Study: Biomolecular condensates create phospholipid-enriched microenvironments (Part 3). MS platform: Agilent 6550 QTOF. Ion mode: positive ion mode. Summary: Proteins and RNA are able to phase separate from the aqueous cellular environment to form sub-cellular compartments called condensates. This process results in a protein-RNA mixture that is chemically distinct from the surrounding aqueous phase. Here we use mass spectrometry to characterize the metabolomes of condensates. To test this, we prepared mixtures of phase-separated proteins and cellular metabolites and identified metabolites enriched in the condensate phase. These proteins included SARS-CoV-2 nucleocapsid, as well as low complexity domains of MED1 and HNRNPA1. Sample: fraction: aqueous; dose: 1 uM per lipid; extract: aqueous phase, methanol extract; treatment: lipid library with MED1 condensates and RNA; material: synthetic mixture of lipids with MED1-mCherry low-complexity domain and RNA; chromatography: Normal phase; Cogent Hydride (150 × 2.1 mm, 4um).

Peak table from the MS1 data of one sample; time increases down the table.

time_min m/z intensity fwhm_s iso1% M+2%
19.15 298.205 2.6e3 26 - -
19.15 179.070 2.5e3 17 - -
19.15 413.336 2.4e3 10 - -
19.16 297.278 3.8e3 93 - -
19.16 303.268 3.1e3 34 - -
19.16 208.171 2.7e3 39 - -
19.16 657.361 2.2e3 9 - -
19.18 235.132 7.0e3 152 - -
19.18 211.095 5.2e3 57 - -
19.18 339.224 5.2e3 26 - -
19.18 289.244 3.7e3 17 - -
19.18 201.112 3.4e3 41 - -
19.18 111.090 2.9e3 10 - -
19.18 308.301 2.6e3 31 - -
19.20 674.462 4.9e3 66 - -
19.20 363.321 3.7e3 30 - -
19.20 219.104 3.6e3 6 - -
19.20 385.132 3.1e3 30 - -
19.21 331.152 8.9e3 117 - -
19.21 255.194 4.9e3 140 - -
19.21 129.102 3.4e3 54 - -
19.23 327.211 1.0e4 51 - -
19.23 121.051 9.2e3 173 - -
19.23 205.086 8.9e3 83 - -
19.23 391.284 4.2e3 134 - -
19.23 349.306 4.1e3 38 - -
19.23 194.118 4.0e3 52 - -
19.23 275.257 3.9e3 53 - -
19.23 308.279 3.8e3 37 - -
19.25 337.236 6.3e3 13 - -
19.26 340.214 5.4e3 46 - -
19.28 372.256 5.7e3 40 - -
19.28 181.050 5.4e3 51 - -
19.28 413.269 5.1e3 132 - -
19.28 163.039 4.9e3 41 - -
19.28 238.143 4.6e3 18 - -
19.28 371.318 4.3e3 36 - -
19.28 228.232 4.0e3 50 - -
19.28 203.144 3.7e3 47 - -
19.30 291.267 8.5e3 85 - -
19.30 280.162 7.2e3 68 - -
19.30 199.172 6.0e3 31 - -
19.33 119.086 9.0e3 56 - -
19.33 309.170 7.5e3 155 - -
19.35 224.128 2.9e4 334 - -
19.35 296.210 6.4e3 51 - -
19.35 205.159 5.8e3 39 - -
19.35 338.342 5.5e3 68 - -
19.36 165.091 5.8e3 45 - -
19.38 202.144 1.7e4 71 - -
19.38 163.075 6.1e3 38 - -
19.40 342.227 7.3e3 58 - -
19.41 313.197 7.2e3 29 - -
19.41 261.242 6.2e3 58 - -
19.43 176.139 8.5e3 69 - -
19.43 368.096 8.2e3 42 - -
19.46 412.281 1.1e4 91 - -
19.48 198.159 7.3e3 103 - -
19.50 143.118 6.9e3 61 - -
19.50 220.142 6.7e3 58 - -
19.56 255.232 7.4e3 90 - -
19.58 236.172 7.8e3 58 - -
19.59 309.042 1.1e4 132 - -
19.61 177.088 8.2e3 45 - -
19.61 257.176 7.4e3 64 - -
19.63 328.112 1.9e4 95 - -
19.64 309.169 8.4e3 13 - -
19.66 277.251 9.3e3 165 - -
19.66 332.954 6.9e3 50 - -
19.69 219.174 7.7e3 77 - -
19.69 269.247 7.4e3 55 - -
19.76 407.073 9.0e3 68 - -
19.76 227.158 8.1e3 71 - -
19.83 303.199 7.4e3 18 - -
19.84 327.209 1.2e4 123 - -
19.84 332.954 6.9e3 5 - -
19.88 291.193 8.0e3 129 - -
19.93 205.086 9.4e3 9 - -
19.94 255.232 7.5e3 8 - -
19.96 313.195 8.7e3 99 - -
19.96 342.227 8.0e3 33 - -
19.96 291.158 7.4e3 5 - -
19.98 177.088 7.1e3 5 - -
20.01 323.185 9.3e3 185 - -
20.04 318.087 8.2e3 36 - -
20.07 138.091 1.5e4 262 - -
20.09 331.188 9.0e3 33 - -
20.12 291.265 1.0e4 51 - -
20.14 121.051 7.7e3 33 - -
20.19 327.999 6.6e3 8 - -
20.31 255.232 7.4e3 37 - -
20.32 279.197 1.0e4 10 - -
20.34 285.171 6.8e3 10 - -
20.37 300.165 6.4e3 7 - -
20.39 303.199 6.9e3 30 - -
20.42 296.209 7.2e3 16 - -
20.47 241.216 8.2e3 47 - -
20.54 171.136 8.3e3 15 - -
20.54 269.247 7.9e3 34 - -
20.55 227.200 8.0e3 18 - -
20.59 285.171 7.4e3 12 - -
20.59 163.039 7.4e3 33 - -
20.60 420.332 8.0e3 126 - -
20.60 219.173 7.9e3 36 - -
20.62 385.091 1.0e4 133 - -
20.62 121.051 8.6e3 4 - -
20.65 342.226 7.9e3 31 - -
20.69 332.954 7.6e3 40 - -
20.75 227.159 8.0e3 70 - -
20.77 269.174 8.8e3 110 - -
20.79 261.109 8.3e3 14 - -
20.84 295.103 4.2e4 187 - -
20.93 332.954 7.5e3 10 - -
20.98 420.332 8.6e3 17 - -
21.13 312.987 8.8e3 10 - -
21.28 341.197 7.8e3 10 - -
21.33 461.358 1.4e4 240 - -
21.33 327.206 1.1e4 19 - -
21.51 379.182 1.6e4 217 - -
21.51 215.128 1.0e4 201 - -
21.53 352.154 3.7e4 146 - -
21.55 327.212 1.0e4 8 - -
21.66 327.206 1.2e4 20 - -
21.70 165.090 9.6e3 9 - -
21.76 265.252 1.1e4 217 - -
21.80 205.086 8.8e3 5 - -
21.84 227.159 8.8e3 7 - -
21.88 427.280 1.4e4 282 - -
21.98 160.060 4.2e4 211 - -
21.98 163.038 9.5e3 11 - -
22.14 249.221 1.2e4 248 - -
22.26 163.038 1.0e4 10 - -
22.31 381.238 1.3e4 288 - -
22.31 385.090 9.0e3 7 - -
22.32 323.184 9.6e3 7 - -
22.39 132.065 1.7e4 252 - -
22.49 341.197 8.6e3 6 - -
22.57 327.214 1.0e4 11 - -
22.69 313.195 1.1e4 14 - -
22.75 327.205 1.3e4 18 - -
22.75 327.225 1.0e4 11 - -
22.79 367.255 1.2e4 44 - -
22.80 265.251 9.7e3 24 - -
22.85 163.038 1.0e4 32 - -
22.87 327.213 1.2e4 6 - -
22.89 518.900 1.2e4 107 - -
22.90 332.954 1.6e4 100 - -
22.92 353.239 3.0e4 335 - -
22.92 399.248 2.6e4 384 - -
22.94 141.090 1.2e4 27 - -
22.95 215.127 1.2e4 80 - -
22.95 323.184 1.1e4 14 - -
23.00 317.941 1.3e4 59 - -
23.00 269.173 1.0e4 27 - -
23.05 240.960 1.3e4 39 - -
23.10 318.938 5.0e4 160 - -
23.10 314.984 1.7e4 132 - -
23.12 513.945 1.2e4 54 - -
23.14 219.171 1.1e4 6 - -
23.15 165.053 2.2e4 80 - -
23.17 327.212 1.4e4 12 - -
23.17 137.059 1.1e4 6 - -
23.18 239.163 2.1e4 115 - -
23.20 327.998 2.4e4 151 - -
23.20 209.153 1.7e4 278 - -
23.22 367.222 2.8e4 427 - -
23.25 312.986 2.2e4 168 - -
23.27 209.116 3.6e4 274 - -
23.27 149.023 3.2e4 261 - -
23.28 138.090 1.2e4 5 - -
23.30 265.179 2.4e4 51 - -
23.32 327.204 1.3e4 17 - -
23.33 169.084 3.4e4 63 - -
23.35 306.129 2.3e4 287 - -
23.35 155.069 1.3e4 42 - -
23.40 209.189 4.0e4 170 - -
23.40 236.005 1.5e4 36 - -
23.40 249.220 1.3e4 44 - -
23.47 236.005 1.5e4 14 - -
23.47 155.070 1.4e4 14 - -
23.50 240.960 1.4e4 29 - -
23.50 267.158 1.3e4 290 - -
23.61 327.205 1.3e4 8 - -
23.63 239.160 2.1e4 50 - -
23.71 323.134 3.0e4 321 - -
23.76 204.111 1.6e4 69 - -
23.76 236.004 1.3e4 19 - -
23.76 427.279 1.2e4 9 - -
23.83 310.121 2.6e4 248 - -
23.83 357.989 1.5e4 176 - -
23.83 163.037 1.2e4 8 - -
23.85 327.206 1.5e4 8 - -
23.86 267.156 1.3e4 12 - -
23.88 141.090 1.3e4 4 - -
23.90 155.068 1.6e4 33 - -
24.08 160.059 4.2e4 71 - -
24.11 267.156 1.2e4 16 - -
24.13 249.107 4.4e4 126 - -
24.14 265.179 2.6e4 48 - -
24.14 137.058 1.2e4 10 - -
24.16 236.094 1.4e4 114 - -
24.24 236.006 1.2e4 4 - -
24.26 163.037 1.3e4 29 - -
24.28 224.127 2.3e4 86 - -
24.29 284.205 2.5e4 7 - -
24.29 327.210 1.3e4 14 - -
24.33 327.204 1.3e4 31 - -
24.36 138.089 1.6e4 60 - -
24.48 238.142 3.5e4 100 - -
24.51 204.112 1.7e4 23 - -
24.52 209.189 4.5e4 71 - -
24.52 163.038 1.2e4 6 - -
24.57 165.090 2.5e4 122 - -
24.61 310.234 4.2e4 167 - -
24.62 420.330 9.4e3 5 - -
24.67 236.004 1.0e4 21 - -
24.69 132.064 1.6e4 71 - -
24.77 313.195 1.1e4 16 - -
24.77 195.101 9.8e3 15 - -
24.79 239.162 2.2e4 45 - -
24.81 240.960 9.5e3 41 - -
24.84 239.125 9.7e3 14 - -
25.04 367.171 1.1e4 68 - -
25.09 195.135 7.8e3 8 - -
25.10 291.228 7.0e3 9 - -
25.17 259.198 1.1e4 17 - -
25.17 121.050 7.3e3 8 - -
25.22 181.045 1.0e4 9 - -
25.24 227.127 5.8e3 7 - -
25.29 193.121 6.8e3 48 - -
25.32 121.047 6.6e3 5 - -
25.34 309.279 5.8e3 6 - -
25.34 270.172 4.9e3 39 - -
25.35 328.110 7.1e3 28 - -
25.35 173.087 6.6e3 12 - -
25.35 109.064 5.8e3 39 - -
25.37 313.193 1.3e4 50 - -
25.38 317.171 7.8e3 40 - -
25.38 342.196 4.9e3 8 - -
25.40 342.225 1.3e4 65 - -
25.40 167.105 6.1e3 38 - -
25.40 241.144 4.4e3 9 - -
25.42 279.192 2.2e4 202 - -
25.42 275.254 5.6e3 14 - -
25.42 135.045 5.4e3 21 - -
25.43 334.169 1.1e4 42 - -
25.43 255.193 4.1e3 6 - -
25.45 143.108 3.9e3 6 - -
25.47 285.211 7.4e3 29 - -
25.47 345.114 7.0e3 31 - -
25.47 316.160 6.6e3 37 - -
25.47 163.109 5.3e3 17 - -
25.47 183.135 3.7e3 11 - -
25.48 327.205 1.6e4 26 - -
25.48 289.245 8.0e3 26 - -
25.48 181.120 7.6e3 32 - -
25.48 249.145 7.1e3 21 - -
25.48 247.204 7.1e3 39 - -
25.48 332.191 3.9e3 16 - -
25.48 415.242 3.8e3 5 - -
25.50 273.218 1.7e4 66 - -
25.50 281.172 7.2e3 29 - -
25.50 233.149 5.5e3 11 - -
25.50 273.179 5.3e3 17 - -
25.50 255.190 4.7e3 10 - -
25.50 250.220 3.7e3 7 - -
25.52 204.111 2.0e4 61 - -
25.52 163.037 1.4e4 61 - -
25.52 301.141 9.3e3 35 - -
25.52 281.248 6.4e3 42 - -
25.52 309.283 5.9e3 38 - -
25.52 289.140 3.5e3 8 - -
25.53 291.154 5.6e3 7 - -
25.53 240.160 5.1e3 9 - -
25.53 355.220 4.3e3 11 - -
25.53 215.161 3.8e3 6 - -
25.55 227.157 1.3e4 70 - -
25.55 217.121 5.6e3 31 - -
25.55 241.140 5.4e3 6 - -
25.55 223.095 5.2e3 37 - -
25.55 210.154 4.8e3 18 - -
25.55 139.110 4.1e3 15 - -
25.55 280.254 4.0e3 4 - -
25.57 347.181 4.9e4 48 21 -
25.57 328.211 1.6e4 260 - -
25.57 261.237 9.0e3 8 - -
25.57 64.013 8.4e3 36 - -
25.57 275.232 6.6e3 8 - -
25.57 327.076 5.6e3 29 - -
25.57 297.221 5.2e3 19 - -
25.57 305.265 5.1e3 5 - -
25.57 301.172 5.1e3 25 - -
25.57 197.116 5.0e3 29 - -
25.57 274.219 4.5e3 16 - -
25.57 217.079 3.7e3 8 - -
25.57 229.151 3.5e3 6 - -
25.57 355.147 3.3e3 15 - -
25.57 166.055 3.1e3 6 - -
25.57 324.266 2.8e3 7 - -
25.58 291.194 3.1e4 192 - -
25.58 327.209 1.6e4 79 - -
25.58 259.199 1.4e4 40 - -
25.58 179.105 5.8e3 42 - -
25.58 291.159 5.7e3 6 - -
25.58 256.262 4.4e3 32 - -
25.58 243.193 3.8e3 21 - -
25.58 177.012 3.5e3 12 - -
25.58 218.137 3.2e3 12 - -
25.58 252.158 3.2e3 6 - -
25.58 256.157 3.1e3 24 - -
25.58 314.268 2.4e3 17 - -
25.60 104.990 9.0e3 32 - -
25.60 358.221 8.0e3 27 - -
25.60 247.225 7.9e3 50 - -
25.60 155.105 7.8e3 45 - -
25.60 297.277 4.7e3 32 - -
25.60 232.154 4.3e3 27 - -
25.60 275.127 3.8e3 19 - -
25.60 153.054 3.8e3 26 - -
25.60 261.147 3.3e3 9 - -
25.62 209.078 1.8e4 55 - -
25.62 331.186 1.6e4 60 - -
25.62 155.030 9.0e3 39 - -
25.62 340.212 7.5e3 47 - -
25.62 313.143 6.3e3 42 - -
25.62 260.150 4.0e3 13 - -
25.62 345.203 2.8e3 12 - -
25.62 264.196 2.7e3 13 - -
25.62 146.080 2.4e3 10 - -
25.63 337.060 2.0e4 32 13 -
25.63 239.231 4.8e3 27 - -
25.63 298.203 4.1e3 27 - -
25.63 381.165 4.0e3 23 - -
25.63 313.272 3.3e3 13 - -
25.65 351.076 2.0e4 34 14 -
25.65 257.073 7.4e3 30 - -
25.65 81.029 5.6e3 28 - -
25.65 373.058 5.2e3 19 - -
25.65 354.242 5.1e3 37 - -
25.65 322.293 4.3e3 23 - -
25.65 354.282 3.8e3 26 - -
25.65 231.134 3.1e3 19 - -
25.65 289.179 2.8e3 9 - -
25.67 427.279 1.5e4 106 - -
25.67 327.224 1.0e4 16 - -
25.67 243.171 4.8e3 32 - -
25.67 280.258 3.8e3 10 - -
25.67 107.068 3.4e3 5 - -
25.67 212.171 3.3e3 8 - -
25.67 125.096 3.3e3 8 - -
25.67 357.236 2.9e3 6 - -
25.67 129.053 2.5e3 10 - -
25.68 359.043 7.0e3 24 - -
25.68 368.226 6.9e3 38 - -
25.68 643.168 6.3e3 23 - -
25.68 400.252 4.8e3 39 - -
25.68 97.064 3.7e3 22 - -
25.68 133.100 2.8e3 7 - -
25.68 268.126 2.5e3 14 - -
25.70 629.151 9.1e3 24 - -
25.70 313.209 7.1e3 7 - -
25.70 651.134 4.4e3 16 - -
25.70 306.266 3.3e3 24 - -
25.70 300.253 2.4e3 6 - -
25.71 379.182 2.9e4 25 - -
25.71 275.255 5.1e3 17 - -
25.71 275.235 5.0e3 20 - -
25.71 747.478 4.0e3 29 - -
25.71 215.092 2.7e3 14 - -
25.71 357.275 2.0e3 8 - -
25.73 60.061 2.9e4 324 - -
25.73 227.127 5.2e3 11 - -
25.73 217.082 3.9e3 23 - -
25.73 665.149 3.4e3 16 - -
25.75 139.113 4.2e3 7 - -
25.75 258.241 2.8e3 15 - -
25.77 338.340 2.2e3 10 - -
25.77 363.252 2.2e3 12 - -
25.78 375.017 4.3e3 15 - -
25.78 257.208 3.8e3 7 - -
25.78 143.080 3.3e3 15 - -
25.78 165.125 2.8e3 5 - -
25.78 228.201 2.7e3 10 - -
25.80 42.032 3.2e3 25 - -
25.80 159.073 2.3e3 11 - -
25.80 288.235 2.2e3 8 - -
25.82 166.093 4.8e3 9 - -
25.82 256.233 3.0e3 10 - -
25.82 219.208 2.6e3 18 - -
25.82 244.224 2.5e3 18 - -
25.82 286.273 2.3e3 14 - -
25.82 356.321 2.2e3 9 - -
25.82 139.092 2.1e3 10 - -
25.83 373.178 3.5e3 18 - -
25.83 341.274 3.0e3 25 - -
25.85 117.112 1.1e4 18 - -
25.85 715.489 5.5e3 41 53 -
25.85 363.320 5.5e3 30 - -
25.85 241.145 4.8e3 17 - -
25.85 451.316 3.1e3 23 - -
